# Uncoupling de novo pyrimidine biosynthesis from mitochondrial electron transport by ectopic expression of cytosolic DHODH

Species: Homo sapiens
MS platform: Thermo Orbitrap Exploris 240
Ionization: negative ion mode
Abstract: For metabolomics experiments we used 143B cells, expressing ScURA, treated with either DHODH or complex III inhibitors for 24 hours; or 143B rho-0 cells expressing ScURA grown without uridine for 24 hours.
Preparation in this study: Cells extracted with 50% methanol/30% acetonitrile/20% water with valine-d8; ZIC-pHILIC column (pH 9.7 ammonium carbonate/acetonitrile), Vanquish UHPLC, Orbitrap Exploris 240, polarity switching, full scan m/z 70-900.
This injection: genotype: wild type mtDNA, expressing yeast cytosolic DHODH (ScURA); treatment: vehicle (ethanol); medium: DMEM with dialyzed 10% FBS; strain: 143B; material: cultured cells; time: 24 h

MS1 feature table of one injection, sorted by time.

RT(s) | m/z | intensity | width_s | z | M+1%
1125 | 184.968 | 2.0e5 | 27 | - | -
1127 | 196.939 | 3.8e5 | 9 | - | -
1127 | 310.878 | 1.5e5 | 12 | - | -
1129 | 61.000 | 5.0e5 | 11 | - | -
1130 | 60.986 | 6.9e5 | 11 | - | -
1130 | 166.994 | 1.4e5 | 7 | - | -
1131 | 430.993 | 1.7e5 | 9 | - | -
1131 | 185.155 | 1.2e5 | 7 | - | -
1132 | 206.047 | 2.5e5 | 7 | - | -
1133 | 400.867 | 3.1e5 | 8 | - | -
1134 | 237.134 | 1.5e5 | 11 | - | -
1137 | 60.981 | 2.9e5 | 9 | - | -
1138 | 60.999 | 5.5e5 | 10 | - | -
1138 | 290.029 | 1.5e5 | 10 | - | -
1139 | 184.961 | 2.9e5 | 75 | - | -
1140 | 294.904 | 3.0e5 | 26 | - | -
1141 | 117.019 | 1.7e5 | 31 | - | -
1142 | 350.869 | 1.5e5 | 9 | - | -
1143 | 131.071 | 1.8e5 | 28 | - | -
1145 | 162.960 | 5.7e5 | 37 | - | -
1145 | 184.968 | 1.7e5 | 18 | - | -
1146 | 334.896 | 3.1e5 | 9 | - | -
1146 | 157.087 | 1.7e5 | 15 | - | -
1147 | 226.863 | 5.1e5 | 19 | - | -
1147 | 204.913 | 3.1e5 | 6 | - | -
1147 | 312.011 | 2.4e5 | 42 | - | -
1148 | 61.000 | 6.3e5 | 11 | - | -
1148 | 146.966 | 1.8e5 | 17 | - | -
1151 | 140.978 | 2.7e5 | 61 | - | -
1152 | 311.169 | 1.2e5 | 8 | - | -
1153 | 269.249 | 1.5e5 | 13 | - | -
1154 | 85.030 | 2.0e5 | 6 | - | -
1154 | 290.029 | 1.5e5 | 6 | - | -
1155 | 281.249 | 2.4e5 | 14 | - | -
1156 | 204.913 | 2.0e5 | 13 | - | -
1157 | 196.939 | 1.7e5 | 9 | - | -
1158 | 312.914 | 2.3e5 | 24 | - | -
1158 | 146.966 | 2.4e5 | 12 | - | -
1158 | 61.006 | 1.9e5 | 21 | - | -
1159 | 237.134 | 1.6e5 | 25 | - | -
1161 | 199.000 | 2.0e5 | 13 | - | -
1162 | 87.009 | 2.1e5 | 15 | - | -
1165 | 61.000 | 7.6e5 | 12 | - | -
1166 | 85.030 | 2.2e5 | 26 | - | -
1167 | 157.087 | 1.5e5 | 14 | - | -
1168 | 162.960 | 5.2e5 | 14 | - | -
1168 | 290.029 | 1.8e5 | 7 | - | -
1170 | 60.986 | 5.9e5 | 5 | - | -
1170 | 143.108 | 1.9e5 | 11 | - | -
1171 | 281.249 | 2.5e5 | 51 | - | -
1171 | 255.237 | 2.1e5 | 8 | - | -
1171 | 312.914 | 1.8e5 | 14 | - | -
1173 | 205.160 | 2.2e5 | 16 | - | -
1173 | 310.878 | 1.6e5 | 15 | - | -
1173 | 96.009 | 1.6e5 | 9 | - | -
1176 | 228.932 | 8.7e5 | 78 | - | -
1176 | 325.184 | 2.4e5 | 40 | - | -
1177 | 60.999 | 5.2e5 | 16 | - | -
1177 | 188.939 | 3.5e5 | 20 | - | -
1177 | 146.966 | 3.1e5 | 13 | - | -
1179 | 117.019 | 2.4e5 | 46 | - | -
1180 | 128.997 | 3.3e5 | 20 | - | -
1180 | 87.045 | 1.8e5 | 10 | - | -
1181 | 60.986 | 5.7e5 | 6 | - | -
1183 | 89.043 | 1.8e5 | 42 | - | -
1185 | 182.964 | 7.0e5 | 32 | - | -
1185 | 157.123 | 3.4e5 | 15 | - | -
1185 | 129.056 | 2.3e5 | 24 | - | -
1185 | 224.166 | 1.4e5 | 5 | - | -
1187 | 206.950 | 3.2e5 | 26 | - | -
1188 | 226.863 | 5.3e5 | 12 | - | -
1188 | 312.914 | 2.0e5 | 6 | - | -
1190 | 61.000 | 5.5e5 | 7 | - | -
1190 | 60.991 | 1.2e6 | 7 | - | -
1190 | 60.986 | 6.2e5 | 12 | - | -
1191 | 255.237 | 2.0e5 | 14 | - | -
1192 | 205.160 | 2.2e5 | 15 | - | -
1195 | 293.176 | 2.8e5 | 53 | - | -
1195 | 184.961 | 2.8e5 | 41 | - | -
1197 | 60.986 | 6.0e5 | 7 | - | -
1198 | 61.002 | 2.5e5 | 15 | - | -
1198 | 224.166 | 1.9e5 | 15 | - | -
1198 | 80.012 | 1.8e5 | 12 | - | -
1199 | 116.929 | 2.3e5 | 6 | - | -
1200 | 226.863 | 5.5e5 | 15 | - | -
1201 | 165.041 | 2.0e5 | 7 | - | -
1202 | 184.968 | 2.1e5 | 14 | - | -
1203 | 312.011 | 2.6e5 | 29 | - | -
1203 | 87.045 | 2.0e5 | 14 | - | -
1203 | 297.244 | 1.7e5 | 12 | - | -
1204 | 226.865 | 2.8e5 | 7 | - | -
1205 | 310.878 | 2.1e5 | 7 | - | -
1206 | 61.000 | 7.3e5 | 8 | - | -
1206 | 171.103 | 3.0e5 | 7 | - | -
1208 | 241.217 | 2.4e5 | 63 | - | -
1208 | 253.217 | 2.3e5 | 26 | - | -
1208 | 269.249 | 1.7e5 | 17 | - | -
1210 | 377.982 | 1.6e5 | 19 | - | -
1213 | 140.978 | 2.5e5 | 48 | - | -
1213 | 205.160 | 1.8e5 | 18 | - | -
1214 | 162.982 | 2.1e5 | 9 | - | -
1215 | 185.118 | 2.9e5 | 15 | - | -
1216 | 101.024 | 2.1e5 | 9 | - | -
1217 | 257.240 | 3.1e5 | 38 | - | -
1217 | 115.076 | 2.2e5 | 29 | - | -
1217 | 143.108 | 2.0e5 | 16 | - | -
1217 | 237.134 | 1.9e5 | 14 | - | -
1217 | 166.994 | 1.4e5 | 7 | - | -
1218 | 400.867 | 2.4e5 | 16 | - | -
1218 | 60.009 | 2.3e5 | 34 | - | -
1220 | 87.009 | 2.4e5 | 17 | - | -
1221 | 244.906 | 3.2e5 | 26 | - | -
1222 | 140.978 | 2.0e5 | 17 | - | -
1222 | 165.041 | 1.9e5 | 34 | - | -
1223 | 281.249 | 2.4e5 | 11 | - | -
1223 | 310.878 | 2.0e5 | 10 | - | -
1225 | 60.986 | 6.1e5 | 8 | - | -
1226 | 199.000 | 2.5e5 | 17 | - | -
1227 | 129.056 | 1.8e5 | 29 | - | -
1229 | 85.030 | 2.4e5 | 14 | - | -
1230 | 60.999 | 7.2e5 | 4 | - | -
1230 | 312.011 | 2.2e5 | 14 | - | -
1230 | 269.249 | 1.5e5 | 7 | - | -
1232 | 238.128 | 1.5e5 | 12 | - | -
1233 | 178.903 | 1.5e5 | 16 | - | -
1235 | 184.961 | 1.9e5 | 11 | - | -
1236 | 204.913 | 1.9e5 | 9 | - | -
1236 | 297.244 | 1.8e5 | 23 | - | -
1236 | 224.166 | 1.7e5 | 24 | - | -
1237 | 60.987 | 5.2e5 | 13 | - | -
1237 | 162.960 | 4.6e5 | 32 | - | -
1238 | 115.040 | 3.4e5 | 40 | - | -
1239 | 185.155 | 1.6e5 | 8 | - | -
1240 | 129.056 | 2.1e5 | 21 | - | -
1241 | 115.077 | 1.4e5 | 4 | - | -
1243 | 178.903 | 1.7e5 | 5 | - | -
1244 | 60.999 | 5.0e5 | 9 | - | -
1244 | 143.108 | 1.5e5 | 6 | - | -
1244 | 641.090 | 1.1e5 | 9 | - | -
1246 | 84.009 | 2.5e5 | 94 | - | -
1247 | 205.160 | 2.5e5 | 26 | - | -
1247 | 116.929 | 1.6e5 | 10 | - | -
1250 | 85.030 | 2.9e5 | 11 | - | -
1250 | 377.982 | 1.7e5 | 10 | - | -
1250 | 162.982 | 1.5e5 | 6 | - | -
1250 | 325.184 | 1.4e5 | 5 | - | -
1251 | 255.237 | 2.2e5 | 11 | - | -
1251 | 237.134 | 1.8e5 | 12 | - | -
1252 | 87.045 | 2.3e5 | 15 | - | -
1252 | 310.878 | 1.8e5 | 12 | - | -
1253 | 290.029 | 1.7e5 | 6 | - | -
1253 | 169.098 | 1.7e5 | 17 | - | -
1254 | 115.076 | 1.4e5 | 8 | - | -
1255 | 60.995 | 9.0e5 | 5 | - | -
1255 | 101.024 | 2.7e5 | 30 | - | -
1255 | 117.019 | 2.3e5 | 42 | - | -
1255 | 140.978 | 1.9e5 | 13 | - | -
1256 | 60.999 | 5.7e5 | 16 | - | -
1256 | 199.000 | 1.9e5 | 43 | - | -
1259 | 257.240 | 3.4e5 | 8 | - | -
1259 | 269.249 | 1.9e5 | 28 | - | -
1260 | 281.161 | 1.7e5 | 9 | - | -
1261 | 184.961 | 2.6e5 | 16 | - | -
1261 | 89.043 | 2.3e5 | 30 | - | -
1262 | 312.011 | 3.2e5 | 11 | - | -
1263 | 157.087 | 1.6e5 | 9 | - | -
1264 | 226.864 | 4.6e5 | 9 | - | -
1264 | 325.184 | 2.6e5 | 45 | - | -
1265 | 60.986 | 5.6e5 | 10 | - | -
1266 | 311.169 | 1.9e5 | 14 | - | -
1267 | 226.862 | 5.7e5 | 7 | - | -
1268 | 165.041 | 1.4e5 | 5 | - | -
1269 | 253.217 | 3.2e5 | 26 | - | -
1271 | 310.878 | 1.4e5 | 9 | - | -
1273 | 244.906 | 2.0e5 | 16 | - | -
1273 | 400.867 | 1.8e5 | 9 | - | -
1274 | 281.249 | 3.2e5 | 7 | - | -
1275 | 60.986 | 6.7e5 | 11 | - | -
1275 | 226.864 | 4.3e5 | 7 | - | -
1275 | 205.160 | 1.9e5 | 27 | - | -
1276 | 85.030 | 3.3e5 | 13 | - | -
1276 | 206.950 | 2.4e5 | 74 | - | -
1276 | 185.118 | 2.0e5 | 12 | - | -
1277 | 204.913 | 2.2e5 | 24 | - | -
1278 | 129.056 | 1.9e5 | 63 | - | -
1278 | 377.982 | 1.6e5 | 20 | - | -
1282 | 281.249 | 2.0e5 | 9 | - | -
1283 | 226.863 | 5.4e5 | 14 | - | -
1283 | 87.009 | 2.2e5 | 19 | - | -
1283 | 237.134 | 2.1e5 | 21 | - | -
1285 | 115.076 | 2.1e5 | 7 | - | -
1285 | 140.978 | 1.9e5 | 17 | - | -
1285 | 221.155 | 1.6e5 | 7 | - | -
1287 | 60.991 | 9.8e5 | 13 | - | -
1288 | 169.098 | 2.2e5 | 12 | - | -
1290 | 199.000 | 2.3e5 | 21 | - | -
1292 | 117.019 | 2.1e5 | 46 | - | -
1293 | 89.043 | 2.6e5 | 16 | - | -
1293 | 294.904 | 2.0e5 | 9 | - | -
1294 | 162.960 | 3.4e5 | 17 | - | -
